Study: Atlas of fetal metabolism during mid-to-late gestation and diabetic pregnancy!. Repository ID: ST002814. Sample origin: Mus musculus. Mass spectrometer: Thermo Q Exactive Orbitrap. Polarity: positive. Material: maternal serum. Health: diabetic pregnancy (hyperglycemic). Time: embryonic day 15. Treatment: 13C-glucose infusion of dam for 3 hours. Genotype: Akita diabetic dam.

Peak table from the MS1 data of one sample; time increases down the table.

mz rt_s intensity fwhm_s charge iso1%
109.076 514 2.6e4 13 - -
343.122 514 2.5e4 19 - -
342.138 514 2.0e4 13 - -
166.086 514 1.9e4 16 - -
318.128 514 1.7e4 16 - -
126.102 517 2.6e5 19 - -
212.086 517 8.8e4 36 - -
122.081 517 7.6e4 52 - -
191.066 517 7.5e4 17 - -
172.116 517 7.2e4 447 - -
438.170 517 5.1e4 17 - -
175.082 517 4.3e4 13 - -
212.051 517 3.7e4 23 - -
212.136 517 3.3e4 23 - -
260.052 517 3.3e4 13 - -
170.117 517 2.3e4 23 - -
248.169 517 1.9e4 29 - -
377.145 521 1.8e5 20 - -
331.053 521 1.7e5 30 - -
329.200 521 8.2e4 16 - -
371.186 521 7.3e4 26 - -
315.060 521 5.6e4 26 - -
315.225 521 5.5e4 33 - -
376.142 521 4.5e4 16 - -
400.144 524 3.3e5 17 1 17
263.086 524 3.1e5 26 1 12
234.077 524 2.7e5 30 - -
315.185 524 2.2e5 17 - -
217.154 524 2.0e5 13 - -
315.157 524 1.0e5 39 - -
312.175 524 6.1e4 13 - -
291.154 524 6.1e4 17 - -
250.050 524 5.6e4 30 - -
203.052 524 5.5e4 20 - -
331.146 524 4.5e4 13 - -
393.118 524 4.4e4 13 - -
473.009 524 3.4e4 43 - -
472.008 524 3.1e4 36 - -
667.085 524 2.9e4 13 - -
229.112 527 1.8e5 26 - -
262.103 527 8.7e4 13 - -
353.191 527 6.6e4 13 - -
226.102 527 5.9e4 20 - -
240.118 527 5.8e4 20 - -
269.104 527 2.9e4 13 - -
142.026 531 3.5e5 20 - -
276.155 531 2.2e5 13 - -
297.156 531 3.7e4 13 - -
823.040 534 4.6e4 16 - -
823.097 534 4.1e4 23 - -
223.074 537 2.2e5 16 - -
293.157 537 1.8e5 16 - -
307.113 537 1.7e5 20 - -
256.927 537 7.4e4 16 - -
822.981 537 5.0e4 23 - -
90.092 537 4.4e4 29 - -
179.063 537 3.0e4 58 - -
414.883 540 2.8e5 16 - -
403.083 540 2.7e5 16 - -
416.859 540 1.6e5 13 - -
433.886 540 1.3e5 13 - -
176.961 540 8.9e4 23 - -
336.892 540 8.1e4 13 - -
353.919 540 8.0e4 16 - -
799.528 540 6.6e4 32 - -
294.236 540 6.1e4 35 - -
203.006 540 6.1e4 29 - -
799.443 540 5.0e4 30 - -
293.129 543 2.6e5 32 - -
351.186 543 1.4e5 19 - -
294.117 543 1.2e5 22 - -
212.105 543 9.0e4 35 - -
360.128 543 7.0e4 13 - -
608.995 543 6.7e4 19 - -
528.837 543 6.5e4 13 - -
526.997 547 3.9e5 29 1 13
293.060 547 1.7e5 25 - -
146.044 547 1.3e5 19 - -
293.031 547 1.2e5 38 - -
624.974 547 9.8e4 19 - -
178.016 547 7.9e4 19 - -
214.032 547 7.3e4 13 - -
255.045 547 6.2e4 13 - -
646.942 547 5.0e4 13 - -
292.958 550 1.6e5 13 - -
280.048 550 3.9e4 16 - -
728.950 550 3.4e4 29 - -
74.097 553 1.5e5 25 - -
212.178 553 9.5e4 35 - -
465.064 553 7.3e4 13 - -
294.157 553 6.9e4 35 - -
435.024 553 6.6e4 22 - -
451.002 553 6.0e4 19 - -
131.118 553 4.6e4 13 - -
208.190 553 4.3e4 81 - -
234.133 553 4.1e4 93 - -
353.133 556 8.9e4 16 - -
212.084 556 8.5e4 16 - -
212.130 556 8.5e4 32 - -
191.102 556 3.8e4 78 - -
743.079 559 2.1e5 26 1 34
317.083 559 1.3e5 29 - -
293.023 559 9.9e4 39 - -
276.195 559 9.0e4 176 - -
212.105 559 6.5e4 19 - -
340.181 562 2.1e5 19 - -
727.101 562 1.4e5 29 1 47
301.169 562 1.4e5 19 - -
256.165 562 1.2e5 120 - -
212.013 562 1.1e5 51 - -
342.187 562 7.3e4 13 - -
293.224 566 2.5e5 16 - -
312.174 566 1.5e5 19 - -
291.155 566 1.1e5 19 - -
353.025 566 1.0e5 29 - -
330.885 566 8.6e4 16 - -
102.054 569 1.8e5 42 - -
123.040 569 1.2e5 115 - -
164.066 569 9.0e4 103 - -
205.118 569 8.2e4 13 - -
329.004 569 3.1e4 22 - -
427.094 572 2.4e5 13 - -
349.016 572 1.4e5 38 - -
212.060 572 9.0e4 84 - -
637.615 572 8.1e4 17 - -
104.079 572 7.6e4 17 - -
330.169 572 5.0e4 87 - -
376.063 572 4.1e4 13 - -
315.086 576 3.4e5 35 - -
337.048 576 2.7e5 38 1 20
943.183 576 2.0e5 16 1 77
959.162 576 1.7e5 19 - -
315.132 576 1.6e5 38 - -
330.978 576 1.3e5 29 - -
265.111 576 1.2e5 32 - -
315.096 576 1.1e5 13 - -
961.161 576 8.4e4 19 - -
88.038 579 1.9e5 22 - -
744.037 579 1.8e5 16 - -
488.073 579 1.4e5 29 - -
78.766 579 1.3e5 29 - -
71.678 579 7.4e4 16 - -
82.760 579 4.6e4 16 - -
921.214 582 2.9e5 19 1 68
937.192 582 2.5e5 12 - -
350.014 582 2.2e5 19 - -
371.074 582 1.7e5 35 - -
355.010 582 1.6e5 22 - -
314.990 582 1.5e5 29 - -
186.539 582 1.5e5 19 - -
346.009 582 1.2e5 32 - -
431.982 582 9.4e4 25 - -
132.058 582 9.1e4 29 - -
160.053 582 7.7e4 16 - -
136.021 582 7.5e4 652 - -
86.059 582 6.5e4 38 - -
247.092 585 3.7e5 22 - -
915.223 585 3.0e5 19 - -
354.039 585 2.8e5 22 - -
132.061 585 2.2e5 16 - -
499.058 585 2.1e5 25 - -
114.055 585 1.9e5 13 - -
73.524 585 1.5e5 22 - -
428.986 585 1.3e5 19 - -
498.058 585 9.9e4 16 - -
101.046 585 8.3e4 16 - -
158.154 585 4.3e4 51 - -
378.987 588 3.3e5 22 - -
315.003 588 3.1e5 22 - -
447.989 588 1.9e5 25 - -
939.191 588 1.1e5 12 - -
504.185 591 2.3e5 32 - -
276.156 591 2.0e5 16 - -
304.160 591 1.7e5 16 - -
212.013 594 7.2e4 33 - -
199.169 594 4.9e4 60 - -
217.106 594 4.8e4 60 - -
212.128 598 8.6e4 61 - -
400.243 598 6.6e4 67 - -
314.932 598 6.1e4 23 - -
616.175 598 5.3e4 23 - -
331.053 601 4.0e5 16 1 11
280.262 601 5.2e4 60 - -
330.168 601 4.9e4 30 - -
204.147 601 4.4e4 13 - -
230.139 601 4.2e4 57 - -
213.094 601 3.5e4 19 - -
207.159 604 3.4e4 394 - -
299.304 604 3.1e4 10 - -
256.165 607 7.3e4 67 - -
527.955 607 7.1e4 19 - -
353.025 607 5.5e4 16 - -
492.987 607 3.6e4 13 - -
451.002 607 3.5e4 13 - -
228.122 607 2.8e4 107 - -
549.937 607 2.8e4 13 - -
353.154 607 2.6e4 13 - -
156.076 611 1.9e5 27 - -
142.948 611 1.4e5 16 - -
238.037 611 6.3e4 13 - -
315.184 611 6.2e4 20 - -
120.066 611 4.4e4 60 - -
240.142 611 3.5e4 63 - -
205.154 611 2.7e4 16 - -
162.076 611 2.4e4 390 - -
312.174 611 2.3e4 20 - -
256.263 611 2.1e4 390 - -
166.107 611 1.4e4 61 - -
90.092 611 1.1e4 93 - -
613.157 614 8.7e4 13 - -
122.027 614 8.6e4 70 - -
194.066 614 7.4e4 20 - -
199.021 614 2.4e4 13 - -
257.152 614 1.8e4 24 - -
394.144 614 1.6e4 17 - -
178.035 614 1.5e4 54 - -
325.142 614 1.4e4 377 - -
157.097 614 9.8e3 103 - -
191.127 614 9.2e3 107 - -
367.133 617 3.0e5 17 1 14
100.112 617 2.9e5 34 1 7
177.039 617 5.2e4 20 - -
76.040 617 4.5e4 57 - -
375.052 617 2.5e4 10 - -
164.920 617 2.4e4 17 - -
291.048 617 1.8e4 17 - -
118.069 617 1.1e4 107 - -
277.198 617 1.1e4 68 - -
189.148 617 9.7e3 103 - -
207.124 617 8.6e3 34 - -
160.133 617 8.3e3 103 - -
309.092 621 2.0e5 14 1 12
142.938 621 1.8e5 27 - -
370.097 621 8.1e4 20 1 17
198.943 621 6.3e4 34 - -
262.887 621 5.6e4 21 - -
183.965 621 3.0e4 24 - -
293.130 621 3.0e4 11 - -
435.014 621 2.5e4 21 - -
112.087 621 2.3e4 57 - -
74.097 621 2.2e4 176 - -
278.861 621 2.1e4 21 - -
354.025 621 1.7e4 24 - -
450.991 621 1.7e4 14 - -
284.196 621 1.4e4 27 - -
212.116 621 1.4e4 21 - -
141.091 621 1.3e4 110 - -
278.909 621 1.2e4 27 - -
103.087 621 1.2e4 27 - -
128.107 621 9.6e3 103 - -
129.066 621 9.4e3 51 - -
120.966 621 9.3e3 17 - -
212.077 621 8.3e3 24 - -
136.075 621 7.5e3 24 - -
224.128 621 7.3e3 61 - -
257.932 624 1.1e5 21 - -
176.961 624 1.0e5 34 - -
429.010 624 6.5e4 21 - -
413.032 624 4.6e4 21 1 20
240.905 624 3.7e4 21 - -
247.092 624 2.3e4 17 - -
625.912 624 1.9e4 17 - -
465.946 624 1.7e4 14 - -
509.171 624 1.6e4 14 - -
202.957 624 1.1e4 14 - -
217.987 624 1.0e4 17 - -
219.984 624 8.9e3 14 - -
256.879 624 8.7e3 14 - -
165.113 624 8.2e3 24 - -
202.143 624 8.1e3 100 - -
166.097 624 7.7e3 17 - -
296.257 624 7.7e3 72 - -
196.080 624 6.8e3 27 - -
252.976 628 3.1e5 21 - -
133.028 628 3.0e5 17 - -
137.983 628 2.5e5 21 - -
367.970 628 9.1e4 17 - -
363.014 628 8.5e4 14 - -
230.994 628 7.2e4 14 - -
293.047 628 5.5e4 21 - -
235.950 628 5.4e4 17 - -
482.963 628 4.8e4 14 - -
193.988 628 4.7e4 31 - -
250.017 628 4.4e4 17 - -
597.957 628 4.3e4 14 - -
153.957 628 4.1e4 17 - -
372.925 628 3.7e4 17 - -
292.959 628 3.4e4 24 - -
212.064 628 3.0e4 24 - -
212.086 628 2.8e4 44 - -
254.972 628 2.4e4 17 - -
268.950 628 2.3e4 17 - -
179.009 628 2.1e4 17 - -
469.033 628 2.1e4 17 - -
306.026 628 2.1e4 17 - -
487.919 628 2.0e4 14 - -
273.906 628 1.9e4 17 - -
293.124 628 1.9e4 17 - -
471.217 628 1.7e4 37 - -
256.927 628 1.7e4 34 - -
212.072 628 1.5e4 17 - -
190.049 628 1.3e4 374 - -
139.979 628 1.3e4 14 - -
174.127 628 1.1e4 107 - -
369.023 628 7.1e3 14 - -
392.286 628 7.0e3 24 - -
192.050 631 7.5e4 17 - -
371.019 631 7.1e4 41 1 16
158.912 631 3.7e4 27 - -
388.045 631 2.8e4 34 - -
120.957 631 1.8e4 17 - -
177.054 631 7.2e3 83 - -
370.022 631 6.6e3 14 - -
212.126 635 3.2e4 41 - -
205.129 638 3.2e4 20 - -
351.102 638 2.2e4 17 - -
256.175 638 8.9e3 107 - -
334.964 641 8.3e4 13 - -
526.988 641 3.7e4 17 - -
209.978 641 2.4e4 16 - -
398.955 641 2.0e4 16 - -
673.227 641 1.6e4 30 - -
171.088 641 9.2e3 27 - -
254.160 641 7.5e3 20 - -
236.112 641 6.7e3 87 - -
117.066 641 6.2e3 73 - -
111.081 641 5.5e3 76 - -
147.028 645 2.5e5 16 1 12
268.065 645 1.7e5 13 1 16
218.026 645 1.2e5 16 - -
308.090 645 1.2e5 54 - -
175.023 645 1.1e5 13 1 15
139.002 645 8.0e4 16 - -
175.144 645 7.7e4 20 - -
213.071 645 7.4e4 13 - -
164.128 645 7.4e4 27 - -
256.042 645 7.2e4 16 - -
180.086 645 6.3e4 116 1 14
129.018 645 5.7e4 16 - -
409.017 645 4.2e4 13 - -
296.097 645 4.1e4 16 - -
132.102 645 3.6e4 130 - -
238.091 645 3.2e4 13 - -
314.053 645 3.0e4 13 - -
157.013 645 2.9e4 20 - -
507.093 645 2.9e4 16 - -
523.070 645 2.8e4 20 - -
393.999 645 2.2e4 16 - -
363.138 645 2.2e4 13 - -
238.001 645 2.2e4 44 - -
392.010 645 1.9e4 16 - -
426.103 645 1.7e4 20 - -
314.033 645 1.6e4 13 - -
224.076 645 1.6e4 16 - -
211.059 645 1.6e4 13 - -
288.037 645 1.4e4 13 - -
136.042 645 1.4e4 51 - -
251.069 645 1.4e4 44 - -
186.106 645 1.3e4 47 - -
284.079 645 1.2e4 20 - -
191.110 645 1.1e4 54 - -
162.112 645 1.1e4 44 - -
413.043 645 1.1e4 16 - -
331.053 645 9.5e3 16 - -
274.273 645 8.1e3 65 - -
157.080 645 7.6e3 30 - -
529.074 645 7.5e3 17 - -
145.049 645 7.4e3 73 - -
429.024 648 2.0e5 20 1 24
297.056 648 7.8e4 17 1 22
407.030 648 4.1e4 13 - -
599.055 648 4.0e4 13 - -
256.029 648 3.8e4 17 - -
266.966 648 3.2e4 48 - -
444.998 648 2.8e4 23 1 31
133.078 648 2.5e4 64 - -
505.007 648 2.2e4 10 - -
621.036 648 2.2e4 13 - -
643.033 648 1.7e4 17 - -
274.040 648 1.7e4 13 - -
212.015 648 1.6e4 16 - -
151.625 648 1.6e4 23 - -
283.992 648 1.5e4 51 - -
292.992 648 1.4e4 17 - -
288.947 648 9.8e3 69 - -
239.004 648 9.0e3 37 - -
295.149 648 7.9e3 20 - -
235.002 648 7.6e3 13 - -
171.120 648 5.7e3 76 - -
129.127 648 5.2e3 33 - -
133.091 651 2.4e4 17 - -
548.983 651 1.0e4 13 - -
236.997 654 1.7e5 40 - -
347.105 654 8.0e4 20 1 20
213.120 654 4.3e4 20 - -
252.971 654 3.6e4 34 - -
561.114 654 1.6e4 14 - -
116.056 654 1.2e4 14 - -
451.005 654 1.1e4 34 - -
448.084 654 1.0e4 34 - -
